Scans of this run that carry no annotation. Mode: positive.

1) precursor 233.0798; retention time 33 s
mz 84.9600, ab 23; mz 100.9664, ab 6; mz 105.0372, ab 5; mz 125.9860, ab 12; mz 144.9584, ab 26; mz 145.0173, ab 14; mz 163.0319, ab 8; mz 181.0336, ab 5; mz 193.0054, ab 7; mz 233.0809, ab 100

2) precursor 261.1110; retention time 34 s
mz 83.0859, ab 11; mz 111.1175, ab 10; mz 142.0063, ab 15; mz 153.0154, ab 14; mz 169.0903, ab 13; mz 171.1156, ab 15; mz 189.0234, ab 13; mz 220.8688, ab 10; mz 234.9934, ab 12; mz 261.1125, ab 100

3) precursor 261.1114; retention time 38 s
mz 91.9622, ab 9; mz 115.0370, ab 15; mz 157.9767, ab 9; mz 159.9620, ab 11; mz 160.9842, ab 10; mz 174.9741, ab 10; mz 179.1045, ab 9; mz 179.1499, ab 11; mz 205.0331, ab 9; mz 261.1119, ab 100

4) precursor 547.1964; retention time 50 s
mz 109.0292, ab 9; mz 197.0166, ab 7; mz 199.0286, ab 9; mz 233.0814, ab 29; mz 243.0019, ab 7; mz 253.0155, ab 7; mz 337.1023, ab 100; mz 338.1107, ab 15; mz 442.9432, ab 7; mz 461.1413, ab 8

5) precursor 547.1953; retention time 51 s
mz 233.0805, ab 22; mz 247.9315, ab 5; mz 337.1064, ab 100; mz 338.1076, ab 12; mz 339.1073, ab 4; mz 401.4853, ab 4

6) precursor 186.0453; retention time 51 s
mz 84.9601, ab 100; mz 97.9709, ab 9; mz 102.9699, ab 20; mz 116.9723, ab 20; mz 118.9420, ab 11; mz 118.9786, ab 8; mz 145.0187, ab 13; mz 159.9722, ab 14; mz 163.0298, ab 18; mz 171.1002, ab 10

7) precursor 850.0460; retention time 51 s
mz 135.0034, ab 7; mz 229.9188, ab 11; mz 236.9612, ab 8; mz 246.9215, ab 11; mz 431.9526, ab 8; mz 441.9961, ab 7; mz 472.9406, ab 8; mz 675.9829, ab 10; mz 808.0055, ab 100; mz 809.0204, ab 25

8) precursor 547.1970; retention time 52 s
mz 160.9898, ab 5; mz 192.8420, ab 5; mz 215.0250, ab 4; mz 220.9692, ab 5; mz 233.0752, ab 16; mz 233.1127, ab 5; mz 337.1047, ab 100; mz 338.1100, ab 18; mz 392.0423, ab 4; mz 405.8608, ab 4

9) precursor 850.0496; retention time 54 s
mz 227.9252, ab 24; mz 245.9376, ab 24; mz 246.9217, ab 14; mz 247.9367, ab 10; mz 250.9150, ab 13; mz 323.8284, ab 12; mz 569.0092, ab 12; mz 599.4874, ab 10; mz 693.9888, ab 14; mz 808.0026, ab 100

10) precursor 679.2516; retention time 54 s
mz 149.0601, ab 15; mz 170.8445, ab 14; mz 226.9131, ab 14; mz 318.0754, ab 17; mz 337.1038, ab 44; mz 347.8485, ab 16; mz 356.8872, ab 13; mz 365.1320, ab 100; mz 366.1409, ab 23; mz 367.1359, ab 13

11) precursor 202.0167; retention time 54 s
mz 84.9608, ab 75; mz 102.9698, ab 35; mz 113.9639, ab 69; mz 118.9436, ab 47; mz 136.9510, ab 45; mz 141.9595, ab 100; mz 159.9689, ab 61; mz 160.9622, ab 24; mz 161.0150, ab 35; mz 178.9959, ab 40

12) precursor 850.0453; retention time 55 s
mz 227.9241, ab 9; mz 228.9176, ab 12; mz 246.9133, ab 8; mz 331.9776, ab 10; mz 407.0560, ab 9; mz 440.0061, ab 9; mz 552.0378, ab 11; mz 696.9913, ab 9; mz 808.0031, ab 100; mz 809.0067, ab 30

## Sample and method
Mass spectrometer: maXis
Sample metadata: run type: blank
Project: CMI - UVA Fecal Metabolomics 10.11.2018
